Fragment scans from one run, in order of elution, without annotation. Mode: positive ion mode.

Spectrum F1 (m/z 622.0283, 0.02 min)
Mass	norm. int.
247.1779	1
271.9576	1
290.9290	2
310.0805	1
312.7655	1
331.9556	2
371.9655	1
393.9700	5
413.9781	3
415.9722	3
416.9558	2
455.9854	8
457.9851	2
475.9942	7
477.9889	23
478.9856	3
540.0056	100
541.0098	11
558.0155	16
559.0244	3
622.0332	4

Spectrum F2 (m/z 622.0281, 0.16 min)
Mass	norm. int.
177.7990	1
279.8085	1
290.9275	1
331.9521	2
350.9119	1
393.9690	5
413.9727	3
415.9708	4
416.9529	1
455.9855	8
456.2238	1
457.9823	2
475.9914	7
477.9885	22
478.9790	2
540.0057	100
541.0062	10
558.0164	11
559.0158	2
622.0301	5

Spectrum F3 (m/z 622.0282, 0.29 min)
Mass	norm. int.
166.8706	1
290.9253	1
291.9247	1
292.9215	1
325.1173	1
331.9505	1
393.9694	7
395.9645	2
413.9719	3
415.9699	5
455.9860	7
457.9810	4
475.9933	7
476.9904	1
477.9875	19
478.9798	2
540.0052	100
541.0070	9
558.0161	12
602.0286	1
605.9253	1
622.0238	4

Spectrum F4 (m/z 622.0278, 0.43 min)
Mass	norm. int.
227.1096	1
331.9526	2
393.9682	6
412.1627	1
413.9734	2
415.9690	3
439.3265	1
455.9872	7
457.9800	2
475.9952	7
477.9885	20
478.9812	2
479.0538	1
540.0055	100
541.0070	10
558.0151	15
602.0152	2
622.0221	4

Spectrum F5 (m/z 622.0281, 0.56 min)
Mass	norm. int.
318.2832	4
327.6945	4
393.9666	6
455.9842	11
469.1617	3
475.9907	8
477.9864	20
540.0052	100
541.0028	11
558.0148	15
622.0282	4

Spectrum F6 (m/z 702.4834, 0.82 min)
Mass	norm. int.
249.7627	2
310.1569	2
328.0183	3
376.4053	2
398.7650	3
468.6573	6
470.6543	4
477.8474	3
490.6548	2
526.6171	6
528.6155	4
582.5755	5
583.5778	5
584.5735	72
585.5740	20
586.5710	100
587.5717	8
623.5360	3
624.5341	11
642.5326	4
643.5342	2
644.5259	13

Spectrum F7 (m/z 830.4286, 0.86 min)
Mass	norm. int.
226.8730	3
596.5974	8
654.5627	4
679.6087	3
702.5869	3
704.4832	7
710.5208	16
711.5195	15
712.5186	89
713.5221	20
714.5172	100
715.5114	6
761.4398	7
762.4432	24
770.4764	15
771.4727	6
772.4756	30
791.4240	5
793.5885	3
799.4290	8
800.4222	6
802.4624	5

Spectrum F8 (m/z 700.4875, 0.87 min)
Mass	norm. int.
80.9476	50
82.9446	11
196.8652	18
198.8617	15
232.8293	8
234.8259	10
252.8372	9
254.8233	36
256.8205	42
290.7877	56
291.7885	12
292.7849	100
293.7858	9
294.7818	44
314.7790	8
348.7464	33
350.7433	82
352.7403	42
368.7529	9
406.7048	10
408.7021	32
410.6995	24

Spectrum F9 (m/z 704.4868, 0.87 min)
Mass	norm. int.
80.9476	55
82.9445	22
196.8653	20
198.8620	22
200.8593	12
254.8224	16
256.8207	50
258.8174	36
290.7877	16
292.7847	74
293.7851	19
294.7820	100
295.7830	12
296.7790	49
350.7432	45
351.7437	14
352.7406	74
353.7409	13
354.7368	45
370.7504	13
410.6982	29
412.6954	30

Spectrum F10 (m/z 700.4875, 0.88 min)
Mass	norm. int.
350.7433	2
352.7407	1
466.6610	4
468.6561	4
524.6210	3
526.6157	4
534.6431	1
536.6448	1
542.6225	1
544.6217	1
580.5748	2
581.5797	2
582.5770	43
583.5758	11
584.5742	100
585.5785	6
620.5363	1
621.5419	3
622.5333	18
640.5402	4
642.5309	14
643.5244	1

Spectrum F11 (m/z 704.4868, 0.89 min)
Mass	norm. int.
350.7435	3
352.7409	4
468.6556	4
470.6549	6
472.6524	4
490.6527	2
526.6151	4
528.6153	6
530.6097	3
584.5748	17
585.5779	14
586.5719	100
587.5725	28
588.5685	93
589.5662	5
624.5204	2
625.5318	5
626.5281	11
643.5468	3
644.5309	8
645.5297	3
646.5270	15

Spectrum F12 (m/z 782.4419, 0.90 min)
Mass	norm. int.
80.9476	42
82.9446	15
196.8647	24
198.8620	28
254.8234	65
256.8205	100
258.8174	34
290.7883	7
292.7845	8
312.7813	20
314.7793	47
316.7756	29
370.7402	20
372.7377	56
374.7342	46
376.7297	12
428.7020	8
430.6958	48
432.6929	57
434.6889	16
488.6559	13
490.6511	23

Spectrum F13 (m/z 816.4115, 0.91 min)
Mass	norm. int.
80.9476	61
82.9446	19
96.9214	15
196.8651	17
198.8614	13
254.8227	39
256.8205	36
290.7877	54
292.7848	100
294.7817	42
310.7557	17
348.7458	42
350.7425	80
351.7434	14
352.7411	30
370.7437	12
372.7367	14
406.7052	18
408.7024	51
410.7023	23
466.6599	17
468.6584	12

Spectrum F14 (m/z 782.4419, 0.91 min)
Mass	norm. int.
430.6951	3
432.6920	4
488.6568	1
490.6591	1
546.6133	7
548.6105	16
550.6064	8
604.5709	1
606.5701	6
608.5652	5
620.5377	2
662.5307	10
664.5273	74
666.5245	100
704.4834	3
722.4855	14
724.4827	36
740.4962	1
742.4869	3

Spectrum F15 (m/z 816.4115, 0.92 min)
Mass	norm. int.
236.2413	2
273.9608	2
425.3379	2
480.2105	2
511.8352	2
526.6096	2
569.9345	2
582.5727	5
584.5721	7
645.9727	3
696.4738	2
697.4684	6
698.4879	44
699.4775	12
700.4895	100
718.4951	4
737.4431	8
738.4478	41
756.4550	13
757.4406	4
758.4488	55
785.4296	2

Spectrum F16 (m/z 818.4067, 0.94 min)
Mass	norm. int.
80.9476	82
82.9446	28
196.8646	22
198.8622	17
254.8232	44
256.8205	48
258.8177	19
290.7877	44
292.7847	100
293.7869	16
294.7819	60
296.7774	15
348.7473	32
350.7432	82
352.7396	61
354.7354	20
406.7065	16
408.7015	47
410.6989	58
412.6936	22
466.6585	17
468.6563	28

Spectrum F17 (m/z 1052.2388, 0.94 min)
Mass	norm. int.
778.4484	15
780.4446	62
782.4415	100
784.4379	45
818.4171	4
820.4078	3
876.3601	4
878.3707	3
932.3203	4
933.3304	4
934.3217	29
935.3250	11
936.3199	46
974.2814	8
983.3081	2
992.2841	10
993.2919	5
994.2789	26
1012.2801	5
1013.2597	8
1021.2701	3
1022.2662	3

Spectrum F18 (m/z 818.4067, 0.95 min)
Mass	norm. int.
582.5762	4
584.5786	7
586.5691	3
644.5286	3
666.5211	2
698.4907	5
699.4880	6
700.4900	59
701.4919	11
702.4883	100
720.4977	4
738.4493	4
739.4474	6
740.4453	28
758.4482	18
759.4434	5
760.4474	54
778.4467	4
779.4344	2
787.4378	3
787.9398	3
788.4376	3

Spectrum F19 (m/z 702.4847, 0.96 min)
Mass	norm. int.
80.9475	50
82.9445	16
196.8650	17
198.8617	19
234.8260	11
254.8225	27
256.8204	49
258.8172	17
290.7874	36
292.7845	100
293.7847	10
294.7816	70
296.7786	12
348.7461	18
350.7429	68
351.7441	10
352.7401	72
354.7370	18
370.7500	9
408.7012	26
410.6982	33
412.6948	11

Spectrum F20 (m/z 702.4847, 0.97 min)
Mass	norm. int.
348.7471	1
350.7423	3
352.7397	4
466.6611	3
468.6572	6
470.6545	3
524.6172	2
526.6166	7
528.6130	6
538.6433	1
544.6247	2
546.6226	2
582.5776	18
583.5784	6
584.5084	1
584.5743	92
585.5744	13
586.5712	100
624.5303	9
642.5313	9
643.5334	2
644.5287	16

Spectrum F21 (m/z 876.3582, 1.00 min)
Mass	norm. int.
80.9476	100
82.9446	30
196.8654	19
198.8616	22
254.8236	36
256.8205	68
258.8184	18
290.7876	54
292.7844	93
294.7811	80
296.7795	18
348.7460	32
350.7433	84
352.7401	60
372.7379	20
406.7064	18
408.7010	78
410.6986	83
412.6933	20
466.6600	25
468.6574	30
526.6180	17

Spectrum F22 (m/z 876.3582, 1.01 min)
Mass	norm. int.
642.5276	2
644.5281	2
700.4830	3
702.4848	5
756.4468	5
757.4528	3
758.4465	54
759.4453	9
760.4458	100
778.4530	2
780.4446	1
782.4315	2
797.4153	4
798.4042	12
815.4268	3
816.4166	14
818.4039	13
834.4243	4
836.3882	5
837.3951	3
845.3907	3
846.3874	5

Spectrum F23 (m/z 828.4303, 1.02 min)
Mass	norm. int.
80.9475	100
82.9446	28
196.8652	22
198.8616	35
254.8229	66
256.8203	89
258.8172	42
290.7877	35
292.7842	51
294.7814	36
302.8138	40
314.7794	27
350.7422	34
352.7397	28
358.7748	22
360.7717	81
362.7693	46
372.7379	27
374.7348	20
410.6996	29
418.7310	32
420.7264	25

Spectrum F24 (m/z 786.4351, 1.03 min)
Mass	norm. int.
80.9476	60
82.9446	29
196.8652	17
198.8620	37
200.8588	16
254.8232	30
256.8204	100
258.8176	74
260.8143	21
292.7847	25
294.7819	23
314.7788	39
316.7760	49
318.7725	19
372.7377	32
374.7343	61
376.7309	42
430.6962	19
432.6930	48
434.6895	46
436.6856	18
490.6502	17

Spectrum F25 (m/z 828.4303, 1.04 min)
Mass	norm. int.
594.6052	6
666.5255	4
702.4848	7
708.5210	7
709.5159	9
710.5214	68
711.5191	18
712.5190	100
749.4675	4
750.4488	4
760.4474	23
768.4796	10
769.4733	4
770.4780	30
788.4304	6
789.4378	6
797.4426	5
798.4393	5
800.4415	4

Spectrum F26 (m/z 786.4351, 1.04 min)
Mass	norm. int.
432.6911	4
434.6883	3
548.6072	5
550.6053	13
552.6037	9
608.5643	5
610.5641	6
622.5328	4
624.5276	3
632.5647	3
634.5660	2
664.5242	6
666.5247	52
668.5212	100
669.5402	5
670.5187	51
700.4869	4
724.4840	7
726.4804	28
728.4788	23
746.4780	3
747.4525	3

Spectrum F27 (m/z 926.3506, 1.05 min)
Mass	norm. int.
80.9476	100
82.9447	42
196.8661	16
198.8627	17
254.8212	29
256.8204	50
258.8175	27
290.7868	30
292.7846	59
294.7823	60
296.7791	19
302.8152	15
350.7419	41
352.7399	48
354.7377	27
360.7724	17
362.7707	15
408.7039	22
410.6980	36
412.6964	31
468.6584	15
470.6577	14

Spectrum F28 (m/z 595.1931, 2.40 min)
Mass	norm. int.
86.0964	1
110.0712	33
123.0791	20
124.0869	54
125.0905	1
129.1022	5
136.0760	2
221.1395	2
225.0807	2
249.1364	3
253.1116	17
254.1183	2
263.0963	8
264.1042	9
281.1066	39
282.1141	8
301.1500	1
314.0865	100
315.0905	5
390.1695	1
593.2313	2
595.1959	5

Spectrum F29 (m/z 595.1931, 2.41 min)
Mass	norm. int.
253.1110	11
263.0960	71
264.1033	15
281.1061	24
282.1149	3
297.0854	3
314.0865	55
315.0936	11
429.1094	4
435.1478	3
456.1190	3
461.2070	3
523.2445	3
559.1745	4
575.1345	2
575.1802	5
575.3117	2
576.1562	4
576.2914	2
577.1829	100
578.1827	7
579.2719	5

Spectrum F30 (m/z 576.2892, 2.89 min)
Mass	norm. int.
314.1721	23
330.1671	21
411.2603	22
426.1978	30
427.1866	28
427.2547	33
428.2502	40
429.2292	36
442.2708	22
444.2058	53
445.2039	21
456.2329	34
486.2583	43
512.2810	21
539.2795	28
540.2685	26
556.3170	28
557.1636	42
557.2205	34
557.2955	100
558.1949	44
558.2883	71

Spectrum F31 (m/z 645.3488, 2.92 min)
Mass	norm. int.
385.2138	24
419.1763	100
426.2725	17
497.3121	25
498.2947	36
499.2896	24
513.3011	22
514.2623	20
515.2495	21
530.3264	19
555.3125	42
556.3097	38
557.2932	23
579.2827	19
625.2582	32
626.2555	36
626.3755	42
627.1804	21
627.2512	41
627.3455	57
628.3422	56
629.3442	26

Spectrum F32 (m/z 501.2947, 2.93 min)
Mass	norm. int.
242.1496	52
243.1322	37
260.1596	35
300.1553	36
341.2537	40
355.2339	45
356.2173	33
369.2491	78
370.2081	49
371.1911	56
383.2631	40
386.2450	33
395.2649	51
412.2545	57
413.2341	100
434.7476	43
482.1914	44
483.1321	43
483.1793	87
484.1599	43
484.2035	50
484.2742	40

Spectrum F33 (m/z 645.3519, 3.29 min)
Mass	norm. int.
370.2337	24
385.2086	13
405.2043	12
443.2111	28
481.2646	21
499.2749	39
509.3075	13
513.2632	27
514.2491	19
515.2377	17
528.2998	14
538.2820	12
555.3098	17
556.2952	100
557.2996	17
625.2734	23
626.2460	24
627.2523	42
627.3778	28
628.2542	19
628.3398	23
643.3528	58

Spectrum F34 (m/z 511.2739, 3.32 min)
Mass	norm. int.
86.0962	5
187.1077	4
267.0774	12
509.2672	4
511.2731	100

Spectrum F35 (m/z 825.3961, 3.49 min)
Mass	norm. int.
376.1868	20
431.2125	8
449.2224	7
475.2537	23
476.2565	9
505.2294	8
576.3011	12
604.2956	58
605.2995	25
642.3412	8
643.3478	7
687.3328	30
688.3322	12
705.3448	98
706.3470	44
745.4223	7
788.3815	100
789.3885	52
805.3823	10
806.3962	95
807.4075	64
808.3923	11

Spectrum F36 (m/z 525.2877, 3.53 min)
Mass	norm. int.
481.2629	1
525.2877	100

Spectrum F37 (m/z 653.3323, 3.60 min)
Mass	norm. int.
571.3218	1
589.2601	1
607.2286	1
609.2996	1
619.3358	1
633.1949	1
633.2734	3
634.2664	1
635.2709	1
651.3138	1
653.3349	100

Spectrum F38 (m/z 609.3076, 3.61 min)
Mass	norm. int.
607.2766	3
609.3082	100

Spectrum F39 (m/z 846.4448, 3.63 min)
Mass	norm. int.
359.0010	7
415.4464	7
515.0771	7
599.3415	10
679.3348	13
680.3221	28
696.3555	14
697.3520	100
698.3443	17
712.5511	7
714.3459	24
715.3624	62
716.3504	8
812.3073	7
813.3352	13
826.3602	16
826.4451	16
827.2758	22
827.4199	29
828.4682	34
829.2736	8
846.4491	14

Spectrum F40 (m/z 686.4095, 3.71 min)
Mass	norm. int.
353.1812	6
373.2452	6
424.2183	11
442.2290	20
443.2506	11
458.2606	7
502.2858	7
510.2897	6
527.3193	19
537.3045	10
554.2806	5
555.3134	100
556.3179	23
627.3204	39
628.3271	10
651.4017	10
667.2205	8
668.2331	7
668.4109	12
669.2312	8
669.3055	5
669.4121	37

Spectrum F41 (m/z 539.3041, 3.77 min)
Mass	norm. int.
229.1546	3
263.1389	2
437.2354	4
479.2474	1
521.2662	1
537.2898	55
539.3058	100

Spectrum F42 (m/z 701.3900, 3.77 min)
Mass	norm. int.
699.3745	1
701.3925	100

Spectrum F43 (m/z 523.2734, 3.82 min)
Mass	norm. int.
521.2589	19
523.2725	100

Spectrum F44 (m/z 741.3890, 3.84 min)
Mass	norm. int.
59.0068	1
74.0780	1
106.1377	1
172.8671	1
208.0892	1
225.0337	1
255.0381	1
286.8397	1
302.1370	1
339.1029	1
372.8865	1
376.8107	1
384.2808	1
467.0476	1
508.6647	1
539.6720	1
711.9991	1
739.3544	3
741.3876	100

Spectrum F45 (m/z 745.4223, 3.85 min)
Mass	norm. int.
675.3997	2
693.4109	3
694.4140	1
711.4214	4
712.4246	1
729.4318	2
745.4181	100

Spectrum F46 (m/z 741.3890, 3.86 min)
Mass	norm. int.
695.3257	1
697.3485	1
721.2809	1
722.2985	1
723.3121	1
723.4256	1
734.8033	1
741.3870	100

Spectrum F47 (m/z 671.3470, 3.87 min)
Mass	norm. int.
68.0293	1
72.9243	1
122.1569	1
144.0458	1
207.9691	1
229.1152	1
264.1498	1
316.2715	1
481.5061	1
669.3710	23
671.3452	100

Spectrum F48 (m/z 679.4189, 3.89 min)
Mass	norm. int.
299.1078	6
353.2159	3
397.2420	4
496.2772	4
514.2907	8
548.2672	6
591.3549	4
601.3514	6
602.3513	12
603.3536	100
604.3557	19
617.2627	4
635.2935	3
635.3782	5
643.1986	3
644.2358	3
647.2592	3
659.2642	5
660.2207	10
660.3630	5
661.2406	16
662.2822	8

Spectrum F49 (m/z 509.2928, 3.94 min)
Mass	norm. int.
490.3174	2
491.3194	1
507.2781	1
509.2932	100

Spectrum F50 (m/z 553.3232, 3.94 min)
Mass	norm. int.
299.1100	1
437.2364	1
495.2789	1
551.3043	16
553.3213	100

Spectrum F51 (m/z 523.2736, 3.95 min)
Mass	norm. int.
521.2524	17
523.2714	100

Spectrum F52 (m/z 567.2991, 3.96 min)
Mass	norm. int.
565.2831	23
567.2988	100

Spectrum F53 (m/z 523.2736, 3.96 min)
Mass	norm. int.
419.2252	2
463.2527	18
465.2667	14
521.2895	3
523.2717	100

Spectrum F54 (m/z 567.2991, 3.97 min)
Mass	norm. int.
261.1317	1
305.1570	1
329.1929	1
347.1674	1
349.1818	1
373.2202	1
391.1930	2
393.2089	1
417.2477	1
435.2230	2
437.2356	2
463.2509	6
464.2520	1
477.2287	1
479.2472	2
481.2625	2
507.2798	12
509.2939	1
523.2723	4
547.2570	1
565.2749	8
567.2982	100

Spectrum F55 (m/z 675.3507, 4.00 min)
Mass	norm. int.
349.1814	2
398.2633	2
484.3028	2
502.3171	4
509.2921	3
520.3248	2
521.3043	2
527.3119	4
601.3480	100
602.3522	12
615.3641	2
628.2440	2
631.4085	5
639.3815	4
655.2641	4
655.3631	3
656.2665	3
656.3807	6
657.3057	2
657.3961	22
658.3995	4
673.3898	22

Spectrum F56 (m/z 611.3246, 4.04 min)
Mass	norm. int.
609.3096	14
611.3243	100

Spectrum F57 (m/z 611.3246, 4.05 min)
Mass	norm. int.
507.2772	4
523.2723	4
551.3061	12
567.2980	7
609.3038	5
611.3245	100

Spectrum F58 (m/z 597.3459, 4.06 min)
Mass	norm. int.
337.2120	1
597.3450	100

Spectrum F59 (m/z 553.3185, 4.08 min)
Mass	norm. int.
509.2917	1
553.3185	100

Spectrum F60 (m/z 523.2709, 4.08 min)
Mass	norm. int.
421.2407	2
465.2664	100
466.2699	5
523.2671	45

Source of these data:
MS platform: LTQ Orbitrap Elite
Run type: blank
Method: HCD 25 fragmentation
Data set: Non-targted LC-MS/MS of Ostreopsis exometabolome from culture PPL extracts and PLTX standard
